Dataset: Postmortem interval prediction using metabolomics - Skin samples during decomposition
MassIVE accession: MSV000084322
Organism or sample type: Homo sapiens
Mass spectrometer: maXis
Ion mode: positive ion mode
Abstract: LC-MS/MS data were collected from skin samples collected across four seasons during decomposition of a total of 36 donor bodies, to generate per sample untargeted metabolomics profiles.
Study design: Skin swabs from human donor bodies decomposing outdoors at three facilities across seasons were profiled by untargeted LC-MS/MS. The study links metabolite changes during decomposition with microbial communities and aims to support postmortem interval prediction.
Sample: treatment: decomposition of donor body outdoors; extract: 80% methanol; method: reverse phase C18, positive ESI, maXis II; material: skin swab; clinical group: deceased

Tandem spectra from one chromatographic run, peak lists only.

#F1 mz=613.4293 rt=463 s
93.065 9, 252.054 9
295.173 10, 317.117 12
425.355 9, 427.297 11
427.361 17, 610.322 20
611.401 9, 613.420 100

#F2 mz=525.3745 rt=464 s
123.087 2, 193.056 2
267.128 2, 269.068 3
467.241 3, 487.381 2
523.197 2, 523.312 4
523.365 13, 525.375 100

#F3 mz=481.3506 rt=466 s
98.103 6, 199.096 8
227.139 6, 239.136 6
261.255 6, 279.053 5
308.231 5, 391.215 5
465.393 8, 481.350 100

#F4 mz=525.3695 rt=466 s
159.118 8, 203.184 8
209.157 7, 211.100 12
227.133 8, 251.047 17
253.179 9, 279.190 7
523.364 100, 525.371 74

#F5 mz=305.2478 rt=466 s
145.079 28, 174.059 11
193.090 12, 247.081 5
251.157 10, 284.115 18
305.249 100

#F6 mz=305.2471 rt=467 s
83.075 84, 137.141 100
193.011 78, 202.132 66
285.173 34

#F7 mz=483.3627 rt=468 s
189.113 13, 201.155 15
219.185 13, 239.203 9
323.234 12, 325.271 12
481.289 10, 481.325 24
481.360 27, 483.365 100

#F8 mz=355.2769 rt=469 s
97.096 12, 111.117 13
127.153 12, 141.154 16
223.141 16, 238.222 14
331.294 22, 331.322 13
350.269 13, 355.277 100

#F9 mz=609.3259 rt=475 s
111.124 16, 279.145 15
297.240 16, 344.968 17
420.202 16, 423.072 16
606.385 23, 607.395 20
607.428 22, 609.327 100

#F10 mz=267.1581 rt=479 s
127.117 100, 265.121 37

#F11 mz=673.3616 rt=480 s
117.092 20, 175.132 9
215.161 7, 233.174 11
379.210 12, 407.200 23
669.930 7, 670.442 13
671.454 11, 673.369 100

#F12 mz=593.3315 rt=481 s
183.025 5, 257.028 7
391.207 6, 399.278 5
481.189 6, 537.269 22
538.274 7, 539.265 6
591.344 6, 593.332 100

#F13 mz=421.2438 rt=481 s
196.981 24, 196.993 23
251.177 19, 253.201 15
309.119 17, 310.058 14
311.079 14, 367.196 12
379.313 12, 421.241 100

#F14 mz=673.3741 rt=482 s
115.080 31, 175.126 30
233.172 30, 277.074 14
305.061 14, 407.200 100
447.269 14, 563.344 16
617.309 20, 670.460 17

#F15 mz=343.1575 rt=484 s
91.048 7, 123.114 8
163.077 100, 164.079 13
175.158 9, 190.956 6
265.269 7, 305.322 9
313.258 6, 341.346 8

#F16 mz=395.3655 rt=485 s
109.097 66, 121.103 63
133.101 100, 147.130 63
159.121 88, 197.138 64
255.124 77, 267.323 78
285.263 63, 393.360 78

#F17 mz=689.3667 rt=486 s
117.093 18, 169.011 8
197.008 13, 233.102 9
321.105 8, 479.261 24
480.268 12, 497.267 15
498.283 10, 689.365 100

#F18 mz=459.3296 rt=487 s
161.098 15, 235.164 17
283.012 18, 341.228 16
343.273 15, 411.371 21
439.365 39, 440.337 17
457.366 56, 459.327 100

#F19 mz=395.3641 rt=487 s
93.069 18, 133.094 21
158.080 31, 187.143 22
227.183 23, 287.265 32
378.331 18, 393.240 21
393.346 20, 395.368 100

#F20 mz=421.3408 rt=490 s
83.085 41, 187.149 41
205.169 47, 207.182 49
255.160 39, 255.203 39
269.222 78, 293.118 100
387.298 47, 402.227 44

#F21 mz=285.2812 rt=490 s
79.054 29, 111.070 19
117.095 22, 131.104 21
149.122 19, 186.036 14
201.182 16, 233.025 22
241.209 17, 285.284 100

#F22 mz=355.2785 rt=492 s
147.062 52, 213.184 41
221.235 60, 260.880 43
265.239 45, 331.287 92
331.315 73, 332.310 100
338.299 47, 353.133 46

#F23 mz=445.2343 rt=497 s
109.087 24, 333.092 28
333.126 24, 389.175 25
427.345 24, 429.290 24
429.374 25, 443.273 100
443.355 28, 445.233 70

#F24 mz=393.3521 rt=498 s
81.072 36, 83.088 31
133.102 27, 157.099 24
167.034 23, 239.177 38
255.203 24, 296.254 32
309.263 31, 393.354 100

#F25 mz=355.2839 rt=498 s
109.096 82, 147.054 89
163.157 100, 222.050 77
230.137 88, 241.170 88
266.971 86, 299.264 74

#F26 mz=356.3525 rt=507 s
191.189 100, 242.863 71
255.211 75, 332.312 73
338.309 81, 353.897 29

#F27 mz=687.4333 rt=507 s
179.033 26, 223.024 32
225.038 26, 249.002 34
267.016 36, 295.004 33
297.026 100, 315.038 65
427.159 38, 613.349 34

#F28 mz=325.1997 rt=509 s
169.153 8, 184.997 6
186.139 4, 191.142 9
261.904 3, 307.242 8
323.170 8, 323.245 6
325.199 100

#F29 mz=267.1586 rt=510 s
159.102 100, 165.019 66
209.118 72, 249.137 19

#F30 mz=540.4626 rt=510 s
140.070 13, 157.111 10
174.112 11, 237.153 10
255.152 12, 279.210 12
282.289 14, 347.262 11
538.352 11, 540.469 100

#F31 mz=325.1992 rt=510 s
158.973 3, 255.195 3
261.906 2, 265.238 3
269.141 5, 291.174 4
323.176 2, 323.275 4
325.198 100

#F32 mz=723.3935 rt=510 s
409.140 10, 481.124 13
521.279 10, 555.159 8
593.237 6, 611.255 14
667.327 8, 668.323 6
721.517 9, 723.395 100

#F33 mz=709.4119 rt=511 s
189.170 12, 217.142 12
223.177 10, 365.122 33
384.133 12, 579.285 12
616.374 12, 653.347 11
707.406 41, 709.420 100

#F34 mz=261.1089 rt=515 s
261.020 2, 261.061 12
261.108 100

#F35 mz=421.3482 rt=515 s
152.994 31, 180.991 100
188.157 29, 191.172 39
201.160 27, 217.162 93
283.246 28, 290.184 33
293.101 27, 403.248 25

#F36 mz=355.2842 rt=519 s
137.132 55, 163.123 56
222.046 100, 265.187 44
335.261 54, 353.195 67
353.364 42

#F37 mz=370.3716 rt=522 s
96.093 100, 97.106 47
165.152 73, 167.136 87
227.055 67, 237.012 22
285.054 60, 355.047 67
368.328 50, 368.408 57

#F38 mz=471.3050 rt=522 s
88.049 7, 111.119 6
181.158 7, 233.087 11
275.048 5, 347.172 6
435.446 7, 453.399 7
469.261 6, 471.306 100

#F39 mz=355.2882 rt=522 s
111.115 60, 159.112 43
209.124 51, 222.053 30
245.109 46, 283.170 31
284.270 36, 285.294 35
309.818 63, 353.254 100

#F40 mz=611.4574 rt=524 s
97.095 4, 151.110 5
179.156 6, 199.130 5
227.115 5, 241.190 4
243.214 4, 423.358 100
424.365 25, 425.376 12

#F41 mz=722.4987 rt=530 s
439.203 28, 495.263 34
496.279 22, 551.331 36
607.390 32, 608.387 28
663.463 100, 664.429 22
664.465 32, 685.431 70

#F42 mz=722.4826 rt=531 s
383.152 23, 439.198 28
495.246 57, 496.287 31
551.331 24, 607.395 40
608.389 25, 663.443 100
664.438 65, 685.435 51

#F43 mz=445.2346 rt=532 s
177.152 40, 220.215 58
260.027 38, 315.084 42
316.098 50, 333.117 43
389.161 46, 429.373 46
443.193 39, 443.343 100

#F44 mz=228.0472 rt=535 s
153.097 32, 202.966 16
209.153 21, 210.139 13
228.048 100

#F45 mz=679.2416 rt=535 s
336.985 11, 337.105 100
365.133 97, 366.137 40
439.204 21, 551.299 11
551.322 11, 663.452 11
664.442 18, 677.492 15

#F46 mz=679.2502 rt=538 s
207.091 10, 325.197 10
337.104 32, 338.109 9
365.090 11, 365.138 100
607.396 11, 663.454 14
676.534 10, 677.464 14

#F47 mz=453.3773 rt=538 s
121.107 15, 137.132 15
189.163 16, 191.177 26
203.162 16, 203.187 14
204.181 14, 215.167 12
393.347 23, 453.376 100

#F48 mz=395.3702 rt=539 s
105.067 16, 147.122 17
159.104 18, 181.083 12
199.153 16, 315.311 12
338.115 13, 377.308 15
393.313 27, 395.370 100

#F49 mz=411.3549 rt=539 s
97.101 16, 148.062 11
149.130 9, 185.115 12
258.206 14, 327.313 18
373.139 19, 409.097 11
409.333 9, 411.351 100

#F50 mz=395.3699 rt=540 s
93.077 20, 135.119 22
201.143 29, 213.168 20
268.105 28, 268.182 26
270.193 20, 276.269 24
393.313 63, 395.366 100

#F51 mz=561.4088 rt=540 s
192.083 12, 209.062 13
223.136 14, 227.872 14
233.191 15, 262.256 19
365.139 12, 559.397 20
559.426 16, 561.415 100

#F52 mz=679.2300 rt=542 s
183.105 11, 199.172 13
233.183 14, 337.109 72
338.112 12, 365.035 12
365.135 100, 366.136 16
677.402 13, 677.447 12

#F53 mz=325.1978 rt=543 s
135.076 4, 214.139 4
259.170 2, 268.119 3
284.875 2, 323.191 4
323.238 2, 325.197 100

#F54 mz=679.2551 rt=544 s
163.078 5, 167.147 5
243.121 5, 317.016 6
337.103 45, 338.102 13
365.134 100, 366.134 17
367.269 5, 677.466 10

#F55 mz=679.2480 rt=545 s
317.137 7, 335.293 6
337.101 48, 338.102 10
365.058 7, 365.135 100
366.138 14, 663.412 6
676.482 11, 677.478 9

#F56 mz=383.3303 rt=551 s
130.057 45, 163.153 19
191.179 23, 205.192 21
213.152 22, 233.236 23
365.194 29, 367.355 23
381.352 23, 383.332 100

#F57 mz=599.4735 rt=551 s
279.196 20, 295.166 24
295.193 22, 317.130 18
317.172 89, 318.175 27
365.120 15, 411.298 14
411.363 100, 412.360 52

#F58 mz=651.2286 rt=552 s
101.063 5, 139.070 4
233.076 4, 272.211 5
307.115 4, 337.051 11
337.107 100, 338.094 23
365.138 6, 379.256 5

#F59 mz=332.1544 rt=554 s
105.022 17, 149.061 100
191.153 13, 330.215 12

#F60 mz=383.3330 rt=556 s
85.076 11, 132.037 9
171.077 9, 225.023 10
229.157 9, 275.272 11
365.249 6, 368.270 7
381.348 6, 383.331 100
